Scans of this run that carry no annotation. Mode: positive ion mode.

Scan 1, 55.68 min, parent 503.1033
147.0652 = 50 / 149.0443 = 83 / 167.0549 = 7 / 221.0836 = 28 / 239.0939 = 6
281.0500 = 100 / 299.0604 = 45 / 326.9644 = 39 / 341.0165 = 24 / 344.9750 = 30
359.0271 = 11 / 415.0351 = 38

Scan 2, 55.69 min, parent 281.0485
121.1213 = 7 / 149.0690 = 7 / 165.1471 = 8 / 170.1617 = 6 / 187.1103 = 7
189.1572 = 11 / 211.0604 = 7 / 221.0878 = 10 / 222.2003 = 9 / 246.2153 = 28
263.1330 = 100 / 264.2692 = 35 / 265.0774 = 16 / 267.0769 = 15

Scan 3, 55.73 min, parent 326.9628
133.1732 = 24 / 138.0282 = 12 / 173.0855 = 9 / 207.9994 = 10 / 221.1984 = 10
237.1021 = 9 / 250.9690 = 100 / 253.2177 = 44 / 267.1320 = 54 / 270.9773 = 21
283.1823 = 12 / 291.2490 = 7 / 308.2650 = 34 / 309.2249 = 57

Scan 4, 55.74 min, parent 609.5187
199.0700 = 4 / 203.0933 = 4 / 213.0081 = 4 / 261.2358 = 5 / 269.1519 = 7
277.1926 = 6 / 279.2190 = 100 / 285.1427 = 7 / 305.2375 = 23 / 311.2827 = 7
517.5328 = 7 / 535.5504 = 6 / 573.6140 = 4 / 591.5429 = 36

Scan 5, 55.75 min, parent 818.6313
184.0134 = 100 / 504.3875 = 6 / 552.5645 = 5 / 633.6091 = 22 / 676.8804 = 4
677.5641 = 22 / 720.6719 = 4 / 759.4847 = 44 / 760.6503 = 75 / 800.8030 = 4

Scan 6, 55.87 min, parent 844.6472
184.0415 = 11 / 659.6804 = 23 / 661.5202 = 4 / 784.5910 = 18 / 785.6523 = 94
786.7349 = 100 / 826.7999 = 6

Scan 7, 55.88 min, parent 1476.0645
585.6564 = 22 / 690.6009 = 37 / 716.5835 = 71 / 726.5542 = 33 / 732.7096 = 25
734.7139 = 23 / 744.6404 = 34 / 746.5859 = 16 / 750.3594 = 24 / 759.9813 = 11
760.5996 = 100 / 774.7246 = 22 / 786.7709 = 42 / 943.7101 = 15

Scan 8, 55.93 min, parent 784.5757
146.9812 = 29 / 184.0726 = 100 / 578.5195 = 5 / 579.5228 = 10 / 599.4969 = 4
600.5023 = 12 / 601.5044 = 25 / 724.4935 = 6 / 725.4973 = 19 / 784.5743 = 14

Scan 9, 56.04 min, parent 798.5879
184.0355 = 42 / 412.3309 = 10 / 489.3321 = 3 / 507.4235 = 4 / 657.6566 = 17
675.6534 = 10 / 739.6037 = 13 / 755.6011 = 100

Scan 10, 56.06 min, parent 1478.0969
692.5764 = 41 / 717.6640 = 8 / 718.6544 = 100 / 732.5375 = 19 / 734.6205 = 9
744.6615 = 17 / 748.6284 = 7 / 760.6820 = 87 / 774.6392 = 19 / 786.6230 = 29
787.6340 = 7 / 943.7161 = 13 / 969.5696 = 7 / 1419.2489 = 11

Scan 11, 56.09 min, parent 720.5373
184.0727 = 100 / 185.0766 = 12 / 186.0771 = 5 / 577.5153 = 4 / 578.5202 = 4
579.5235 = 44

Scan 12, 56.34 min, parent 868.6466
669.6712 = 4 / 683.6121 = 53 / 783.6514 = 3 / 808.6439 = 8 / 809.6382 = 15
810.6541 = 100 / 850.8679 = 8

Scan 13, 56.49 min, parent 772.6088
183.9698 = 100 / 184.9521 = 20 / 185.9611 = 3 / 631.5840 = 9 / 649.5862 = 5
712.5449 = 6 / 729.5045 = 52

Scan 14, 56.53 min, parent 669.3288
277.2566 = 12 / 295.2626 = 100 / 339.9955 = 37 / 650.4838 = 4 / 652.2160 = 88

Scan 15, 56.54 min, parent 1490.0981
603.5564 = 74 / 604.5936 = 100 / 605.5844 = 45 / 704.6525 = 5 / 744.5641 = 46
745.5864 = 75 / 746.6071 = 38 / 760.7001 = 4

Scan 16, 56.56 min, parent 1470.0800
363.3481 = 15 / 364.3102 = 16 / 603.5498 = 100 / 726.6163 = 45 / 744.0538 = 11
744.6659 = 59 / 966.9592 = 17

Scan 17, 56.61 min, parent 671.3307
277.3209 = 4 / 278.3077 = 5 / 279.2938 = 5 / 295.1894 = 53 / 296.2337 = 23
297.2944 = 28 / 340.0458 = 17 / 341.0905 = 7 / 342.0460 = 13 / 652.6930 = 8
654.1639 = 100

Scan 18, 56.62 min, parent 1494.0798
392.3470 = 18 / 603.6151 = 100 / 627.7318 = 20 / 732.7396 = 11 / 733.6766 = 22
734.7453 = 47 / 743.9968 = 11 / 744.6714 = 64 / 750.6013 = 75 / 760.6674 = 62
767.8745 = 11 / 768.8237 = 15 / 774.7390 = 19 / 995.0195 = 15

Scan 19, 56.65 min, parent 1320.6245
448.4844 = 9 / 491.3141 = 35 / 627.9979 = 42 / 760.6979 = 98 / 782.7980 = 54
796.4371 = 38 / 810.6058 = 90 / 813.8047 = 31 / 836.9214 = 65 / 872.6963 = 64
955.6788 = 67 / 1038.2546 = 62 / 1176.7184 = 100 / 1303.0376 = 53

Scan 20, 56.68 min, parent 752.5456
359.3107 = 15 / 360.3240 = 29 / 361.3158 = 19 / 364.3221 = 46 / 365.3088 = 55
366.3419 = 30 / 388.3502 = 22 / 389.3524 = 19 / 390.3551 = 23 / 392.3787 = 74
393.3652 = 100 / 394.3365 = 55 / 611.6290 = 67 / 734.6533 = 60

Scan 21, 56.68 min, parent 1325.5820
505.6679 = 15 / 526.5504 = 13 / 673.5784 = 12 / 707.4312 = 19 / 757.7479 = 14
760.6312 = 65 / 774.7520 = 12 / 784.6865 = 16 / 786.7527 = 100 / 787.8470 = 16
898.6816 = 28 / 1107.4387 = 14 / 1211.0358 = 48 / 1307.2750 = 63

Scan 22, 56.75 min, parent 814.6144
183.9664 = 100 / 184.9312 = 18

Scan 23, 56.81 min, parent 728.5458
363.3923 = 18 / 364.3615 = 84 / 365.3166 = 100 / 366.2866 = 44 / 390.3309 = 3
587.6420 = 18 / 669.5988 = 3 / 710.6303 = 23

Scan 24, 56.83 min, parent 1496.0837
627.6222 = 38 / 628.6733 = 64 / 728.6559 = 33 / 734.6397 = 41 / 735.6575 = 38
748.6399 = 100 / 760.7465 = 44 / 761.6185 = 39 / 762.6078 = 39 / 768.6379 = 29
769.5625 = 73 / 770.5459 = 57 / 775.6720 = 39 / 776.7560 = 34

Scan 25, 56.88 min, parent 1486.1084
341.4138 = 5 / 577.6281 = 20 / 627.6390 = 27 / 718.6121 = 83 / 732.7491 = 7
768.6879 = 100 / 782.8016 = 8 / 901.8169 = 5 / 951.7118 = 7 / 1427.2997 = 6

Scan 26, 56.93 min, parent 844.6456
184.0753 = 9 / 310.0588 = 9 / 462.3943 = 16 / 463.4982 = 4 / 484.4825 = 4
633.7428 = 5 / 645.7012 = 7 / 659.6930 = 100 / 661.7932 = 4 / 703.6959 = 24
784.7427 = 7 / 785.6643 = 42 / 786.7045 = 70 / 826.8538 = 14

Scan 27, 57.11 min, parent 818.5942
184.0237 = 100 / 508.4270 = 4 / 550.3962 = 16 / 633.6458 = 32 / 676.6435 = 9
677.6426 = 14 / 758.6096 = 7 / 759.5947 = 59 / 774.5854 = 10 / 775.5772 = 12

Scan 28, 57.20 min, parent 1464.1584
718.6452 = 6 / 719.9276 = 16 / 720.6461 = 100 / 721.4094 = 3 / 734.6943 = 13
744.6282 = 76 / 745.6356 = 10 / 746.6437 = 6 / 758.6268 = 14 / 903.6781 = 6
927.6885 = 10 / 1405.0891 = 6

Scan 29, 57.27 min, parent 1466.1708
720.0754 = 7 / 720.7690 = 86 / 721.7051 = 100 / 722.6960 = 53 / 734.7324 = 11
735.7213 = 11 / 744.6818 = 35 / 745.7191 = 65 / 746.6965 = 68 / 759.7206 = 14
760.7130 = 12 / 928.7406 = 7 / 929.7480 = 9 / 1407.1770 = 11

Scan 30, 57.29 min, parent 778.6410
164.0081 = 6 / 184.0726 = 100 / 185.0764 = 41 / 186.0771 = 42 / 187.0804 = 9
462.3327 = 5 / 637.5089 = 9 / 719.4980 = 6 / 735.4943 = 5

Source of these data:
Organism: Homo sapiens
MS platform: LTQ Orbitrap Velos
Preparation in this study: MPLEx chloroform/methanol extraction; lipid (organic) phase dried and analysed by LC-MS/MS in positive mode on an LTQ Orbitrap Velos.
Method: lipidomics, positive mode
Treatment: MERS-CoV delta35 mutant infection
Material: Calu-3 2B4 cells
Time: 0 hours
Study: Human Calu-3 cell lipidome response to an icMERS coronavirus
